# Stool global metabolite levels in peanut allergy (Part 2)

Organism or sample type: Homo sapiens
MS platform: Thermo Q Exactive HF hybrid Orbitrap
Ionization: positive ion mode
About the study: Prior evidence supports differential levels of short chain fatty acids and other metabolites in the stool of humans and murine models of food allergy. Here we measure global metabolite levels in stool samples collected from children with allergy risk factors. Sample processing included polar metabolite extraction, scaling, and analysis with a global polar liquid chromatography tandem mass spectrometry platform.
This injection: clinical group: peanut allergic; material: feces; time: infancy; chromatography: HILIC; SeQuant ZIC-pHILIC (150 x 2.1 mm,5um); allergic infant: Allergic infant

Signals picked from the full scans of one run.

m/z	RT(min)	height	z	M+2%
211.1446	3.37	1.3e5	-	-
257.1655	3.37	1.3e5	-	-
232.1545	3.37	1.2e5	-	-
228.1059	3.37	1.1e5	-	-
347.1616	3.37	1.1e5	-	-
516.3012	3.37	1.1e5	-	-
179.0641	3.40	6.5e5	-	-
319.1300	3.40	6.4e5	1	-
343.2958	3.40	4.0e5	-	-
210.1705	3.40	3.6e5	-	-
454.3549	3.40	3.1e5	1	-
193.1437	3.40	2.8e5	-	-
553.2928	3.40	2.6e5	1	-
437.3263	3.40	2.3e5	-	-
531.3134	3.40	2.3e5	1	-
236.1287	3.40	2.1e5	-	-
482.3466	3.40	1.6e5	1	-
410.3290	3.40	1.5e5	-	-
174.1492	3.40	1.4e5	-	-
595.3374	3.40	1.4e5	-	-
248.1278	3.40	1.3e5	-	-
234.1340	3.40	1.2e5	-	-
256.0963	3.40	1.1e5	-	-
396.8018	3.40	1.1e5	-	-
392.2779	3.40	1.1e5	-	-
488.2655	3.40	1.0e5	-	-
161.0748	3.40	1.0e5	-	-
216.1597	3.43	7.7e5	-	-
393.1501	3.43	4.3e5	-	-
459.2508	3.43	3.4e5	1	-
131.1184	3.43	3.2e5	-	-
301.1196	3.43	2.8e5	-	-
301.1172	3.43	2.7e5	-	-
630.4210	3.43	2.6e5	1	-
233.1504	3.43	1.9e5	-	-
289.1748	3.43	1.8e5	-	-
383.3298	3.43	1.3e5	-	-
223.1546	3.43	1.3e5	-	-
186.0953	3.43	1.1e5	-	-
203.1182	3.43	1.1e5	-	-
156.1388	3.46	6.6e5	-	-
303.1706	3.46	6.1e5	1	-
156.1024	3.46	4.6e5	-	-
184.1085	3.46	4.3e5	-	-
306.1191	3.46	4.1e5	-	-
142.0980	3.46	4.0e5	-	-
187.1082	3.46	3.7e5	-	-
306.1172	3.46	3.5e5	-	-
327.2001	3.46	3.5e5	-	-
321.1459	3.46	3.1e5	-	-
135.1021	3.46	2.9e5	-	-
484.3623	3.46	2.7e5	1	-
318.2263	3.46	2.3e5	-	-
270.1912	3.46	2.2e5	-	-
289.1767	3.46	1.8e5	-	-
482.3507	3.46	1.4e5	-	-
283.7165	3.46	1.4e5	-	-
190.1442	3.46	1.4e5	-	-
470.3829	3.46	1.4e5	-	-
191.0853	3.46	1.2e5	-	-
382.2606	3.46	1.1e5	-	-
500.3622	3.46	1.1e5	-	-
371.2287	3.46	1.1e5	-	-
265.1543	3.49	4.9e5	-	-
215.1394	3.49	4.3e5	-	-
393.1530	3.49	3.8e5	-	-
556.3833	3.49	3.3e5	1	-
962.5330	3.49	3.3e5	-	-
316.2242	3.49	3.2e5	-	-
285.1802	3.49	2.9e5	-	-
203.1396	3.49	2.7e5	-	-
316.2219	3.49	2.7e5	-	-
896.5549	3.49	2.6e5	-	-
566.4258	3.49	2.6e5	-	-
262.1662	3.49	2.6e5	-	-
353.2464	3.49	2.6e5	-	-
484.3659	3.49	2.5e5	1	-
151.1234	3.49	2.5e5	-	-
830.5755	3.49	2.5e5	-	-
371.2563	3.49	2.2e5	-	-
271.1642	3.49	2.2e5	-	-
262.1639	3.49	2.1e5	-	-
318.1742	3.49	2.0e5	-	-
318.1722	3.49	1.9e5	-	-
291.1376	3.49	1.7e5	-	-
165.1390	3.49	1.5e5	-	-
228.0867	3.49	1.4e5	-	-
360.2376	3.49	1.3e5	-	-
298.2027	3.49	1.3e5	-	-
169.1339	3.49	1.3e5	-	-
667.3637	3.49	1.1e5	-	-
375.2876	3.49	1.1e5	-	-
298.2000	3.49	1.1e5	-	-
467.3341	3.49	1.1e5	-	-
234.1151	3.49	1.1e5	-	-
342.2401	3.49	1.0e5	-	-
408.1521	3.52	7.5e5	-	-
303.1712	3.52	6.6e5	1	-
453.3425	3.52	5.2e5	-	-
641.3166	3.52	4.5e5	1	-
245.1495	3.52	3.7e5	-	-
542.2879	3.52	3.5e5	-	-
337.1743	3.52	3.0e5	-	-
556.3874	3.52	3.0e5	1	-
337.1766	3.52	3.0e5	-	-
469.3503	3.52	2.8e5	1	-
353.2489	3.52	2.6e5	-	-
566.4315	3.52	2.5e5	-	-
389.2706	3.52	2.2e5	-	-
371.2600	3.52	2.1e5	-	-
257.1509	3.52	2.0e5	-	-
312.2163	3.52	2.0e5	-	-
305.1500	3.52	1.9e5	-	-
276.1232	3.52	1.9e5	-	-
393.3177	3.52	1.7e5	-	-
336.1906	3.52	1.5e5	-	-
204.0691	3.52	1.5e5	-	-
405.2616	3.52	1.5e5	-	-
456.3684	3.52	1.4e5	-	-
466.3153	3.52	1.3e5	-	-
376.1230	3.52	1.1e5	-	-
204.0869	3.55	6.9e5	-	-
362.2526	3.55	5.4e5	-	-
817.5833	3.55	5.2e5	1	-
408.2810	3.55	5.0e5	-	-
340.2587	3.55	4.9e5	-	-
190.0897	3.55	4.8e5	-	-
898.5704	3.55	4.8e5	1	-
257.1490	3.55	3.8e5	-	-
374.2759	3.55	3.5e5	-	-
391.2862	3.55	3.2e5	-	-
275.1597	3.55	3.2e5	-	-
408.1481	3.55	3.2e5	-	-
271.1662	3.55	3.0e5	-	-
609.3296	3.55	3.0e5	-	-
389.2675	3.55	2.9e5	-	-
264.1418	3.55	2.8e5	-	-
571.3049	3.55	2.7e5	-	-
507.2737	3.55	2.4e5	-	-
317.1511	3.55	2.0e5	-	-
468.2470	3.55	2.0e5	-	-
260.1134	3.55	1.9e5	-	-
470.3705	3.55	1.7e5	-	-
623.3066	3.55	1.6e5	-	-
452.3133	3.55	1.5e5	-	-
815.5702	3.55	1.5e5	-	-
222.0973	3.55	1.4e5	-	-
638.3886	3.55	1.4e5	-	-
238.1069	3.55	1.4e5	-	-
573.3204	3.55	1.3e5	-	-
338.2340	3.55	1.3e5	-	-
460.2750	3.55	1.3e5	-	-
384.2009	3.55	1.3e5	-	-
303.1346	3.55	1.2e5	-	-
331.1635	3.55	1.1e5	-	-
188.1417	3.58	5.9e5	-	-
166.0866	3.58	4.1e5	-	-
192.1233	3.58	4.0e5	-	-
646.4158	3.58	4.0e5	-	-
245.0953	3.58	4.0e5	-	-
340.2608	3.58	3.8e5	-	-
671.4275	3.58	3.4e5	-	-
120.0812	3.58	3.2e5	-	-
470.2590	3.58	3.0e5	-	-
470.2636	3.58	2.9e5	-	-
572.3779	3.58	2.7e5	-	-
481.2563	3.58	2.6e5	-	-
356.2648	3.58	2.6e5	-	-
362.3035	3.58	2.6e5	-	-
416.2989	3.58	2.6e5	-	-
223.1161	3.58	2.3e5	-	-
290.1407	3.58	2.3e5	-	-
290.1434	3.58	2.2e5	-	-
391.2825	3.58	2.2e5	-	-
393.2219	3.58	2.1e5	-	-
121.0652	3.58	2.0e5	-	-
292.1565	3.58	1.9e5	-	-
332.2191	3.58	1.8e5	-	-
328.2228	3.58	1.7e5	-	-
287.2315	3.58	1.4e5	-	-
515.3184	3.58	1.4e5	-	-
639.4552	3.58	1.3e5	-	-
440.3005	3.58	1.1e5	-	-
187.0978	3.62	7.7e5	-	-
511.2829	3.62	6.9e5	1	-
411.1628	3.62	4.4e5	-	-
489.2975	3.62	2.9e5	1	-
307.1637	3.62	2.6e5	1	-
416.3029	3.62	2.6e5	-	-
307.1665	3.62	2.5e5	1	-
305.1834	3.62	1.5e5	-	-
186.5378	3.62	1.5e5	-	-
196.0973	3.62	1.4e5	-	-
486.3780	3.62	1.3e5	-	-
187.1698	3.62	1.3e5	-	-
187.7538	3.62	1.2e5	-	-
359.2263	3.62	1.0e5	-	-
186.5860	3.62	1.0e5	-	-
204.1233	3.65	4.8e5	-	-
637.4409	3.65	3.1e5	-	-
162.0916	3.65	1.2e5	-	-
185.1290	3.67	5.9e5	-	-
134.0638	3.67	4.9e5	-	-
292.1731	3.67	4.4e5	2	-
411.1600	3.67	3.3e5	-	-
487.2861	3.67	2.6e5	1	-
487.2819	3.67	2.5e5	1	-
514.3003	3.67	2.2e5	-	-
428.3297	3.67	2.1e5	-	-
425.2374	3.67	1.8e5	-	-
126.0919	3.67	1.8e5	-	-
463.2812	3.67	1.3e5	-	-
239.0315	3.67	1.2e5	-	-
635.4270	3.67	1.0e5	-	-
184.0973	3.70	7.7e5	-	-
189.1314	3.70	4.1e5	-	-
175.1160	3.70	3.9e5	-	-
292.1752	3.70	3.7e5	2	-
394.1325	3.70	2.6e5	-	-
260.0597	3.70	1.7e5	-	-
425.2412	3.70	1.5e5	-	-
166.0980	3.70	1.3e5	-	-
144.1022	3.70	1.2e5	-	-
479.2398	3.70	1.2e5	-	-
408.3105	3.70	1.1e5	-	-
173.0871	3.74	5.8e5	1	-
230.1579	3.74	5.7e5	-	-
132.1023	3.74	3.6e5	-	-
231.1337	3.74	1.6e5	-	-
280.1731	3.74	1.5e5	-	-
130.1229	3.74	1.4e5	-	-
132.1217	3.74	1.3e5	-	-
443.3202	3.74	1.3e5	-	-
431.2743	3.74	1.1e5	-	-
173.1690	3.76	6.8e5	2	-
144.0482	3.76	6.5e5	-	-
394.1366	3.76	3.3e5	-	-
152.1285	3.76	3.2e5	-	-
637.4459	3.76	2.7e5	-	-
236.1834	3.76	2.6e5	-	-
146.1008	3.76	2.5e5	-	-
362.3070	3.76	2.1e5	-	-
215.0701	3.76	2.1e5	-	-
218.1381	3.76	2.0e5	-	-
323.1616	3.76	1.8e5	-	-
113.1077	3.76	1.8e5	-	-
188.0740	3.76	1.8e5	-	-
163.0620	3.76	1.7e5	-	-
288.1903	3.76	1.5e5	-	-
114.1137	3.76	1.4e5	-	-
136.0217	3.76	1.3e5	-	-
151.0869	3.76	1.3e5	-	-
281.1807	3.76	1.3e5	-	-
173.1695	3.79	6.8e5	2	-
236.0914	3.79	5.1e5	1	-
204.1235	3.79	4.2e5	1	-
135.1020	3.79	3.2e5	-	-
281.1053	3.79	2.8e5	-	-
218.1391	3.79	2.6e5	-	-
165.0662	3.79	1.8e5	-	-
199.1079	3.79	1.8e5	-	-
323.1586	3.79	1.7e5	-	-
177.0769	3.79	1.5e5	-	-
300.1610	3.79	1.3e5	-	-
463.2852	3.79	1.3e5	-	-
338.3432	3.79	1.3e5	-	-
359.2632	3.79	1.3e5	-	-
249.1266	3.79	1.1e5	-	-
244.1656	3.79	1.1e5	-	-
217.1548	3.81	6.6e5	-	-
300.3385	3.81	6.1e5	-	-
88.0763	3.81	4.9e5	-	-
281.1077	3.81	2.9e5	-	-
234.0803	3.81	2.6e5	-	-
218.1019	3.81	2.2e5	-	-
173.1053	3.81	2.0e5	-	-
139.0182	3.81	2.0e5	-	-
295.1664	3.81	1.9e5	-	-
72.0815	3.81	1.8e5	-	-
259.1533	3.81	1.7e5	-	-
195.1112	3.81	1.5e5	-	-
136.0760	3.81	1.4e5	-	-
461.2651	3.81	1.3e5	-	-
472.3610	3.81	1.2e5	-	-
318.2011	3.81	1.2e5	-	-
202.2279	3.81	1.2e5	-	-
237.0951	3.81	1.1e5	-	-
173.1539	3.81	1.1e5	-	-
173.2106	3.81	1.1e5	-	-
216.1344	3.81	1.1e5	-	-
136.0220	3.81	1.0e5	-	-
174.1260	3.83	7.6e5	1	-
152.0169	3.83	6.7e5	-	-
195.0589	3.83	3.6e5	-	-
234.0981	3.83	3.5e5	-	-
277.1201	3.83	2.9e5	-	-
156.1024	3.83	2.9e5	-	-
142.1230	3.83	2.9e5	-	-
164.0543	3.83	1.8e5	-	-
155.1183	3.83	1.7e5	-	-
210.0767	3.83	1.4e5	-	-
189.1234	3.83	1.2e5	-	-
236.0923	3.86	5.5e5	1	-
234.0962	3.86	3.0e5	-	-
116.0712	3.86	2.8e5	-	-
215.1757	3.86	2.3e5	-	-
222.0798	3.86	1.3e5	-	-
345.2482	3.86	1.2e5	-	-
130.0866	3.86	1.1e5	-	-
255.0649	3.86	1.1e5	-	-
72.0449	3.86	1.1e5	-	-
280.1752	3.86	1.1e5	-	-
144.1387	3.86	1.0e5	-	-
231.1712	3.88	3.6e5	-	-
172.5890	3.88	1.6e5	-	-
366.1377	3.88	1.2e5	-	-
114.1141	3.88	1.1e5	-	-
173.1702	3.90	7.4e5	2	-
218.1027	3.90	1.9e5	-	-
174.0764	3.90	1.8e5	-	-
168.1024	3.90	1.8e5	-	-
90.0556	3.90	1.7e5	-	-
173.1512	3.90	1.4e5	-	-
153.0662	3.90	1.4e5	-	-
154.0978	3.90	1.3e5	-	-
144.1216	3.90	1.2e5	-	-
263.1399	3.92	7.5e5	-	-
173.0884	3.92	7.4e5	-	-
215.0913	3.92	3.5e5	-	-
505.2976	3.92	1.9e5	-	-
110.0605	3.92	1.5e5	-	-
208.1186	3.92	1.3e5	-	-
196.1265	3.92	1.2e5	-	-
181.0264	3.92	1.1e5	-	-
176.0706	3.92	1.1e5	-	-
173.0875	3.95	7.6e5	-	-
259.1118	3.95	7.1e5	-	-
104.0712	3.95	6.7e5	-	-
232.1183	3.95	6.5e5	1	-
144.9826	3.95	5.1e5	-	-
116.0532	3.95	3.0e5	-	-
266.1206	3.95	2.1e5	-	-
198.0531	3.95	1.8e5	-	-
203.1029	3.95	1.4e5	-	-
180.1598	3.95	1.2e5	-	-
187.1080	3.95	1.1e5	-	-
277.1011	3.95	1.0e5	-	-
366.1414	3.95	1.0e5	-	-
183.1132	3.97	6.0e5	1	-
132.1024	3.97	4.8e5	-	-
215.0922	3.97	2.8e5	-	-
213.1601	3.97	2.6e5	-	-
237.0725	3.97	2.4e5	-	-
222.1130	3.97	2.2e5	-	-
174.0583	3.99	2.8e5	-	-
146.9807	3.99	2.2e5	-	-
295.1638	3.99	1.7e5	-	-
144.1023	3.99	1.5e5	-	-
138.0917	3.99	1.4e5	-	-
138.0666	3.99	1.4e5	-	-
287.0990	3.99	1.3e5	-	-
335.2758	3.99	1.2e5	-	-
237.0742	3.99	1.2e5	-	-
173.6706	3.99	1.1e5	-	-
213.0984	4.02	5.4e5	-	-
506.2808	4.02	3.2e5	1	-
277.1227	4.02	2.6e5	-	-
139.0184	4.02	2.2e5	-	-
231.1345	4.02	1.9e5	-	-
90.0920	4.02	1.6e5	-	-
195.1458	4.02	1.3e5	-	-
100.1128	4.02	1.2e5	-	-
194.0816	4.04	6.4e5	-	-
217.1550	4.04	6.0e5	-	-
206.1909	4.04	3.9e5	-	-
234.0782	4.04	3.2e5	-	-
505.2922	4.04	2.7e5	-	-
128.0709	4.04	1.6e5	-	-
154.0865	4.04	1.0e5	-	-
183.9887	4.07	2.4e5	-	-
113.1077	4.07	1.9e5	-	-
169.0974	4.07	1.6e5	-	-
264.1257	4.07	1.1e5	-	-
173.1707	4.09	3.9e5	-	-
276.1090	4.09	3.4e5	-	-
170.0927	4.09	2.7e5	-	-
235.1297	4.09	2.0e5	-	-
338.3419	4.09	1.6e5	-	-
188.0920	4.09	1.4e5	-	-
201.1237	4.09	1.2e5	-	-
134.0816	4.09	1.1e5	-	-
150.1027	4.09	1.0e5	-	-
100.0581	4.09	1.0e5	-	-
168.0761	4.11	3.2e5	-	-
236.1848	4.11	3.1e5	-	-
134.0639	4.11	2.7e5	-	-
160.0972	4.11	2.6e5	-	-
215.1758	4.11	2.2e5	-	-
193.0726	4.11	2.0e5	-	-
133.0976	4.11	1.8e5	-	-
